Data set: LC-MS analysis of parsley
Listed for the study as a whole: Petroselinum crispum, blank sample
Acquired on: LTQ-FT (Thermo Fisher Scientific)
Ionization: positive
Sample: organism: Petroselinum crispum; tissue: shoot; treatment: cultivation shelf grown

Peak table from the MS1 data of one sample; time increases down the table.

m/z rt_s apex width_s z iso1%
735.5354 6043 5.5e4 130 - -
429.2612 6047 3.9e4 13 - -
407.2793 6049 1.2e5 13 1 28
445.2352 6049 9.4e4 13 1 25
424.3060 6049 4.9e4 11 1 34
570.4580 6055 5.0e4 26 1 30
591.3872 6056 6.0e4 22 1 40
600.4116 6056 5.2e4 17 - -
502.5879 6056 4.9e4 19 - -
1382.0564 6056 3.9e4 17 - -
614.2699 6058 8.3e4 22 - -
552.8446 6058 7.3e4 17 - -
913.7121 6058 4.9e4 13 1 63
614.2779 6062 7.0e4 9 - -
655.2768 6062 3.7e4 11 1 41
614.2494 6064 7.5e4 13 - -
502.5693 6064 4.5e4 9 - -
614.2337 6064 4.2e4 13 - -
789.7410 6064 4.0e4 15 - -
552.8152 6064 4.0e4 7 - -
526.4318 6066 6.3e4 17 - -
552.8292 6066 5.9e4 30 - -
592.5486 6070 5.0e4 15 1 49
691.0633 6070 3.9e4 19 - -
482.4054 6074 3.9e4 17 1 36
503.3348 6075 5.9e4 19 - -
502.5851 6075 5.5e4 11 - -
799.4615 6075 4.2e4 10 1 41
815.4355 6077 9.7e4 11 1 47
1105.6503 6079 3.9e4 47 - -
1382.0385 6079 3.7e4 19 - -
801.4560 6081 1.2e5 11 1 42
691.0388 6081 7.7e4 30 - -
443.2196 6081 6.8e4 11 - -
789.7552 6081 5.0e4 32 - -
785.4823 6081 3.7e4 15 - -
375.2684 6083 1.1e5 11 1 29
614.2574 6083 1.0e5 19 - -
552.8332 6083 8.9e4 20 - -
705.5642 6085 9.9e4 11 1 53
614.2447 6085 6.5e4 9 - -
552.8223 6085 5.4e4 7 - -
481.1345 6085 4.6e4 78 - -
394.8830 6085 3.9e4 19 - -
643.5880 6087 1.0e5 16 1 40
913.7120 6087 8.1e4 13 1 68
600.4119 6087 7.3e4 14 1 33
1286.1700 6087 7.0e4 16 1 99
663.4544 6087 7.0e4 129 - -
502.5750 6087 5.6e4 14 - -
951.8419 6087 5.4e4 20 1 66
640.5693 6087 4.4e4 15 1 55
639.5569 6089 7.0e4 45 1 29
618.4101 6089 5.7e4 20 1 22
614.2659 6092 8.0e4 30 - -
609.2714 6092 4.3e4 15 1 45
614.2727 6094 8.5e4 13 - -
552.8468 6094 7.4e4 13 - -
336.3262 6094 6.6e4 11 1 28
502.5893 6094 4.6e4 15 - -
691.0519 6096 7.1e4 13 - -
789.7699 6096 3.9e4 13 - -
547.3612 6098 6.8e4 19 - -
614.2890 6099 7.3e4 17 - -
580.3276 6099 6.8e4 11 1 37
552.8616 6099 6.7e4 9 - -
691.0717 6099 6.4e4 11 - -
502.6033 6099 4.4e4 11 - -
614.2457 6101 7.7e4 13 - -
393.2790 6101 7.1e4 13 1 30
824.5532 6101 3.7e4 21 1 56
796.5222 6105 5.6e4 12 1 54
1088.6393 6105 4.3e4 23 - -
503.3347 6109 7.6e4 18 1 29
691.0355 6109 5.5e4 12 - -
911.4944 6109 5.3e4 12 1 58
502.5864 6109 4.8e4 14 - -
595.2554 6109 3.7e4 12 - -
552.8326 6111 5.0e4 12 - -
502.5754 6111 3.7e4 16 - -
727.4787 6113 8.5e4 14 1 41
614.2731 6113 7.8e4 14 - -
552.8467 6113 7.1e4 18 - -
765.4350 6115 1.1e5 24 1 45
691.0659 6117 6.9e4 20 - -
583.4364 6119 1.2e5 18 1 36
745.4908 6119 1.0e5 16 1 41
801.4561 6119 1.0e5 16 1 44
789.7864 6121 4.2e4 20 - -
1382.0861 6121 3.6e4 31 - -
614.2982 6123 8.8e4 12 - -
552.8684 6123 7.8e4 12 - -
691.0812 6123 7.1e4 29 - -
502.6096 6123 5.5e4 14 - -
789.8054 6123 4.1e4 12 - -
799.4409 6125 1.3e5 16 1 42
761.4845 6125 1.2e5 18 1 46
614.2833 6125 8.8e4 16 - -
552.8570 6125 7.1e4 16 - -
783.4663 6125 5.8e4 18 1 48
502.5993 6125 5.0e4 16 - -
599.4314 6125 4.6e4 18 1 43
820.5582 6127 7.3e4 18 1 45
614.2677 6129 7.7e4 17 - -
552.8454 6129 7.2e4 10 - -
691.0534 6129 6.3e4 24 - -
502.5882 6129 4.7e4 6 - -
789.7710 6129 3.8e4 22 - -
502.6031 6133 4.7e4 11 - -
667.6072 6133 4.4e4 36 - -
614.2899 6135 8.1e4 9 - -
552.8617 6135 6.5e4 26 - -
691.0428 6137 3.9e4 11 - -
887.4723 6138 1.0e5 26 1 50
849.5166 6138 6.8e4 34 1 47
614.2510 6138 6.2e4 11 - -
591.2511 6138 6.0e4 13 1 31
552.8288 6138 5.1e4 13 - -
691.0285 6138 4.8e4 9 - -
751.5310 6138 3.9e4 16 1 46
822.5379 6142 5.9e4 20 1 40
716.4377 6144 5.1e4 160 1 47
680.4814 6146 5.0e4 154 - -
483.2533 6146 4.3e4 11 1 41
401.2840 6147 1.3e5 15 1 32
728.4952 6147 7.3e4 22 1 34
418.2866 6147 5.1e4 13 1 36
614.3041 6149 7.6e4 7 - -
1213.5060 6149 4.8e4 13 1 72
789.8133 6149 3.9e4 9 - -
924.2720 6151 4.7e4 77 - -
502.6173 6151 4.6e4 9 - -
749.4241 6151 3.6e4 13 - -
700.4426 6153 4.5e4 111 1 42
970.6120 6153 4.0e4 23 1 66
601.4278 6155 7.8e4 37 1 62
593.2766 6157 8.5e4 12 1 34
761.4847 6157 7.9e4 12 1 40
799.4406 6157 6.2e4 12 1 50
783.4657 6157 5.3e4 10 1 38
602.4227 6157 3.7e4 30 1 35
925.2721 6157 3.7e4 83 - -
614.2835 6159 8.7e4 19 - -
459.3836 6159 7.6e4 13 1 34
352.3213 6159 3.8e4 15 - -
667.6072 6161 4.9e4 39 1 29
552.8510 6163 5.7e4 17 - -
614.2663 6164 7.7e4 12 - -
691.0429 6164 6.7e4 9 - -
552.8416 6164 6.4e4 12 - -
502.5827 6164 4.3e4 14 - -
536.3738 6166 8.8e4 13 1 47
1105.7037 6166 3.7e4 21 - -
522.3581 6167 1.0e5 11 1 38
583.4153 6167 9.8e4 24 1 41
1003.6079 6167 7.3e4 9 1 61
691.0619 6167 7.0e4 15 - -
502.5951 6167 4.8e4 14 - -
379.2268 6167 3.9e4 11 - -
691.0763 6169 7.6e4 9 - -
789.7980 6169 4.4e4 6 - -
379.1881 6169 3.8e4 13 - -
394.9077 6169 3.6e4 24 - -
502.6086 6170 5.6e4 44 - -
593.2668 6172 1.2e5 10 1 38
577.2930 6172 4.1e4 10 - -
614.3104 6173 6.9e4 7 - -
691.0978 6173 6.2e4 11 - -
691.0836 6175 6.7e4 13 - -
1382.1184 6175 4.0e4 28 - -
920.5540 6177 9.4e4 21 1 63
485.2691 6177 8.1e4 11 1 40
552.8480 6179 7.0e4 11 - -
691.0560 6179 6.3e4 8 - -
941.4826 6179 6.0e4 20 1 60
789.7730 6179 3.7e4 14 - -
694.4973 6185 4.8e4 48 - -
752.5622 6185 3.9e4 24 1 65
691.0680 6188 7.8e4 8 - -
502.6000 6188 5.2e4 7 - -
789.7883 6188 4.5e4 8 - -
614.2882 6190 8.4e4 8 - -
616.4149 6192 1.0e5 14 - -
634.4186 6193 3.9e4 9 - -
614.3036 6195 8.0e4 11 - -
552.8754 6195 7.2e4 11 - -
502.6150 6195 4.9e4 11 - -
614.3168 6197 1.1e5 8 - -
552.8860 6197 9.3e4 6 - -
691.1045 6197 9.0e4 6 - -
631.4003 6197 4.6e4 16 - -
700.4433 6197 3.7e4 26 - -
1271.7933 6199 9.9e4 13 1 74
617.3851 6201 4.3e4 19 1 55
751.4773 6201 4.2e4 14 1 34
614.2836 6203 1.2e5 9 - -
767.4514 6203 7.0e4 17 1 48
502.5970 6203 6.5e4 14 - -
633.4164 6204 8.7e4 21 - -
600.3806 6206 5.4e4 17 - -
